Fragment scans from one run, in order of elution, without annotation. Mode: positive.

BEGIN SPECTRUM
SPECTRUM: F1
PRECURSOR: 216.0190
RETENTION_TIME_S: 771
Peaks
193.0035, 100
193.0222, 27
193.0400, 16
216.0194, 10
175.0291, 9
123.9820, 8
192.0190, 7
148.9771, 6
162.9927, 4
192.9544, 4
174.9929, 4
146.9978, 3
134.0713, 3
121.9663, 3
149.9977, 3
175.0975, 3
203.0353, 2
160.9770, 2
202.9988, 2
130.9668, 2
111.0921, 2
152.0126, 2
105.9717, 2
176.1049, 1
107.0608, 1
192.0025, 1
148.0863, 1
111.0554, 1
END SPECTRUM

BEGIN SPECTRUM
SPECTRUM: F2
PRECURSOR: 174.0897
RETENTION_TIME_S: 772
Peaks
150.9753, 100
174.0900, 57
92.0374, 17
133.0636, 17
150.9255, 7
132.9645, 6
165.0085, 5
146.9979, 4
111.0555, 4
147.0792, 4
106.0527, 3
129.9513, 2
132.0557, 2
134.0713, 1
121.0639, 1
110.0479, 1
107.0481, 1
160.9709, 1
END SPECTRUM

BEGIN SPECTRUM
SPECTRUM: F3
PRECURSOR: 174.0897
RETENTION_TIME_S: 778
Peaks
150.9753, 100
174.0901, 51
92.0374, 14
133.0636, 13
132.9647, 6
165.0085, 5
150.9257, 4
111.0556, 4
146.9978, 4
147.0789, 2
106.0529, 2
132.0558, 2
129.9519, 2
134.0712, 1
121.9662, 1
123.9819, 1
107.0481, 1
159.0663, 1
END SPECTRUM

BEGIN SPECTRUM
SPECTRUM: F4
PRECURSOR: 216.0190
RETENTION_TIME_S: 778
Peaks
193.0036, 100
193.0224, 31
193.0401, 18
216.0195, 10
175.0288, 9
192.0190, 7
148.9769, 6
123.9819, 6
162.9922, 6
174.9924, 4
175.0979, 3
121.9665, 3
192.9547, 3
146.9977, 3
160.9771, 2
203.0358, 2
134.0714, 2
149.9978, 2
105.9716, 2
152.0131, 1
202.9986, 1
111.0919, 1
130.9665, 1
111.0557, 1
END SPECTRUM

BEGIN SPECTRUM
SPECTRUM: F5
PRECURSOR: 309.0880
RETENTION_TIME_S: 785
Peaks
259.8775, 100
268.0616, 74
303.8670, 74
179.8660, 67
262.8826, 45
258.8771, 40
178.8661, 37
285.8565, 36
244.8722, 35
241.8667, 22
200.8824, 20
302.8670, 17
175.9406, 17
174.9392, 16
146.9443, 10
229.0140, 10
227.0354, 10
275.8928, 10
128.9337, 10
84.9444, 9
240.8658, 9
228.0192, 8
129.9346, 8
147.9454, 8
309.0877, 7
284.8550, 7
85.9456, 7
244.9102, 6
END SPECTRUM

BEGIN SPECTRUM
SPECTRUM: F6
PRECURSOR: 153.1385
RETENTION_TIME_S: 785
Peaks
153.1386, 100
108.9614, 49
111.9686, 33
129.9790, 10
88.9529, 8
107.9602, 5
85.9455, 2
89.0024, 2
109.9590, 2
106.9632, 1
98.0076, 1
113.9641, 1
101.9403, 1
117.9597, 1
130.0167, 1
123.9551, 1
135.9702, 1
101.0116, 1
100.9391, 1
END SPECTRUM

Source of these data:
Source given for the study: environmental samples
Acquired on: Q Exactive
Preparation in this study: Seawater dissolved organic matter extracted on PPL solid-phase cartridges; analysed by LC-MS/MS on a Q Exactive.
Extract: PPL solid phase extraction
Setting: coastal survey (MBHUI)
Material: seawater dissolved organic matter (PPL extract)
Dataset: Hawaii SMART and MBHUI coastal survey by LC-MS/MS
